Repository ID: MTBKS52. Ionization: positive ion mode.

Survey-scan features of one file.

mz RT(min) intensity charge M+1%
146.982 15.58 4.8e1 - -
100.012 15.58 3.6e1 - -
500.516 15.59 4.4e1 - -
599.625 15.59 3.0e1 - -
732.692 15.59 2.8e1 - -
546.513 15.61 1.1e2 - -
556.606 15.61 4.1e1 - -
659.737 15.61 1.7e1 - -
101.511 15.62 2.4e1 - -
586.539 15.63 9.6e1 - -
223.992 15.63 9.1e1 - -
141.981 15.63 5.6e1 - -
224.994 15.63 3.0e1 - -
139.993 15.64 7.4e1 - -
535.505 15.64 6.8e1 - -
670.639 15.64 6.0e1 - -
726.649 15.64 2.3e1 - -
553.568 15.64 9.9e1 - -
140.999 15.64 7.8e1 - -
466.449 15.64 4.5e1 - -
728.713 15.64 3.9e1 - -
609.612 15.65 8.1e1 - -
490.422 15.65 2.5e1 - -
595.601 15.66 9.2e1 - -
718.706 15.66 4.2e1 - -
440.436 15.66 2.4e1 - -
603.584 15.67 6.3e1 - -
589.555 15.68 8.0e1 - -
673.656 15.68 4.8e1 - -
470.486 15.69 5.2e1 - -
721.734 15.69 2.2e1 - -
577.556 15.69 1.0e2 - -
110.024 15.69 5.3e1 - -
644.628 15.70 1.1e2 - -
593.594 15.70 1.1e2 - -
661.651 15.70 7.8e1 - -
611.609 15.70 6.6e1 - -
666.680 15.71 8.6e1 - -
101.515 15.71 2.6e1 - -
456.472 15.72 3.6e1 - -
703.708 15.72 3.0e1 - -
764.466 15.72 2.4e1 - -
514.537 15.73 6.3e1 - -
114.024 15.73 2.2e1 - -
565.557 15.74 1.1e2 - -
482.489 15.74 7.7e1 - -
674.668 15.75 9.9e1 1 59
141.002 15.75 6.4e1 - -
577.563 15.75 9.2e1 - -
498.504 15.75 8.6e1 - -
523.501 15.75 7.0e1 - -
558.507 15.75 6.7e1 - -
142.995 15.75 2.5e1 - -
641.543 15.75 2.3e1 - -
685.595 15.75 1.9e1 - -
614.583 15.76 8.7e1 - -
686.664 15.76 7.0e1 - -
599.491 15.76 2.7e1 - -
619.603 15.77 1.0e2 - -
559.510 15.77 4.9e1 - -
725.693 15.77 2.3e1 - -
511.511 15.78 6.0e1 - -
498.513 15.79 8.8e1 - -
407.336 15.79 7.3e1 - -
635.637 15.80 1.0e2 - -
631.606 15.80 7.3e1 - -
581.592 15.81 1.1e2 - -
603.554 15.81 7.7e1 - -
499.506 15.81 3.3e1 - -
498.885 15.81 2.1e1 - -
628.598 15.82 1.0e2 - -
623.624 15.82 8.8e1 - -
100.510 15.82 8.6e1 - -
110.020 15.82 5.3e1 - -
147.942 15.82 2.1e1 - -
182.974 15.83 8.6e1 - -
675.653 15.83 6.7e1 - -
523.514 15.83 6.3e1 - -
716.704 15.83 5.8e1 - -
101.513 15.83 1.9e1 - -
532.486 15.84 8.0e1 - -
645.616 15.84 6.1e1 - -
457.341 15.84 2.7e1 - -
676.680 15.85 1.1e2 - -
506.475 15.86 8.1e1 - -
714.692 15.86 5.4e1 - -
545.472 15.86 4.2e1 - -
658.621 15.86 8.9e1 - -
689.669 15.86 5.4e1 - -
600.560 15.87 1.0e2 - -
672.656 15.88 8.8e1 - -
407.327 15.88 4.3e1 - -
139.996 15.88 4.1e1 - -
752.713 15.88 2.5e1 - -
633.631 15.89 8.5e1 - -
547.523 15.89 5.8e1 - -
657.618 15.90 5.0e1 - -
721.601 15.90 3.4e1 - -
494.468 15.91 8.2e1 - -
649.646 15.91 8.1e1 - -
